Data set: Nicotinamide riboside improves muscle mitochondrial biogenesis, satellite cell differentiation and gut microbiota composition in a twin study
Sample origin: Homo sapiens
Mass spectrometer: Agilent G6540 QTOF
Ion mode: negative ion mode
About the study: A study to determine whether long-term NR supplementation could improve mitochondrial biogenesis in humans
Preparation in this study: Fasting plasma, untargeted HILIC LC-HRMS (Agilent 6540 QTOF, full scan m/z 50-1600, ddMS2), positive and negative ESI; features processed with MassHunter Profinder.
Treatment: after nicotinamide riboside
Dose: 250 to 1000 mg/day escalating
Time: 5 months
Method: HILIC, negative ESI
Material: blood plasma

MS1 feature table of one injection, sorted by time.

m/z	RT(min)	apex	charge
324.995	9.53	8.3e2	-
456.993	9.55	8.4e2	-
412.987	9.56	8.1e2	-
649.005	9.56	7.7e2	-
552.998	9.57	9.8e2	-
488.995	9.57	9.3e2	-
408.992	9.57	8.9e2	-
572.991	9.58	1.1e3	-
268.986	9.59	9.8e2	-
536.994	9.59	8.1e2	-
424.986	9.59	8.0e2	-
256.986	9.61	9.4e2	-
440.999	9.62	8.0e2	-
499.000	9.62	7.6e2	-
455.001	9.63	1.1e3	-
300.996	9.63	8.6e2	-
338.991	9.63	8.1e2	-
524.994	9.64	8.2e2	-
534.987	9.64	7.8e2	-
318.987	9.65	9.6e2	-
494.999	9.66	9.3e2	-
631.001	9.66	8.3e2	-
511.003	9.66	8.0e2	-
728.997	9.66	8.0e2	-
374.990	9.67	1.2e3	-
678.993	9.68	9.4e2	-
458.993	9.68	8.1e2	-
584.998	9.68	8.1e2	-
549.000	9.68	8.0e2	-
759.003	9.68	7.7e2	-
186.103	9.69	7.8e2	-
423.003	9.69	7.6e2	-
256.984	9.70	8.0e2	-
119.035	9.71	1.0e3	-
384.995	9.71	8.0e2	-
450.990	9.71	7.9e2	-
516.997	9.72	1.1e3	-
308.998	9.72	9.5e2	-
520.996	9.72	8.8e2	-
698.998	9.72	8.1e2	-
350.991	9.72	8.1e2	-
400.995	9.72	7.7e2	-
376.987	9.74	1.1e3	-
490.996	9.74	7.8e2	-
651.001	9.76	8.8e2	-
574.992	9.76	8.2e2	-
392.984	9.76	8.2e2	-
540.996	9.77	8.5e2	-
743.003	9.77	7.8e2	-
550.997	9.77	7.6e2	-
346.996	9.78	8.3e2	-
526.999	9.78	8.2e2	-
316.987	9.78	7.9e2	-
384.991	9.79	1.0e3	-
600.999	9.79	8.3e2	-
436.991	9.79	8.0e2	-
629.000	9.80	7.7e2	-
679.002	9.80	7.6e2	-
230.988	9.81	7.8e2	-
388.990	9.81	7.8e2	-
458.991	9.82	8.9e2	-
544.997	9.83	8.0e2	-
493.001	9.83	7.7e2	-
468.990	9.84	8.6e2	-
482.994	9.84	8.3e2	-
506.998	9.85	7.9e2	-
644.995	9.86	7.7e2	-
636.999	9.87	7.7e2	-
326.991	9.88	9.7e2	-
434.994	9.89	9.6e2	-
438.998	9.89	8.2e2	-
588.994	9.90	7.7e2	-
368.988	9.91	9.8e2	-
566.999	9.92	7.9e2	-
406.998	9.93	9.5e2	-
274.995	9.93	8.0e2	-
1033.988	9.94	9.9e2	-
600.996	9.94	9.5e2	-
394.991	9.94	8.4e2	-
657.000	9.94	7.7e2	-
294.984	9.95	9.9e2	-
665.010	9.95	7.6e2	-
456.995	9.96	8.9e2	-
318.986	9.97	9.7e2	-
524.997	9.97	8.3e2	-
432.997	9.97	8.3e2	-
626.999	9.97	7.9e2	-
344.985	9.98	8.2e2	-
452.994	9.99	9.7e2	-
390.999	9.99	9.5e2	-
356.994	10.01	8.3e2	-
372.985	10.01	8.3e2	-
226.993	10.03	8.2e2	-
454.995	10.03	8.1e2	-
518.990	10.04	8.0e2	-
470.993	10.05	8.9e2	-
318.984	10.05	8.5e2	-
420.994	10.06	7.8e2	-
544.997	10.08	8.9e2	-
527.000	10.09	8.3e2	-
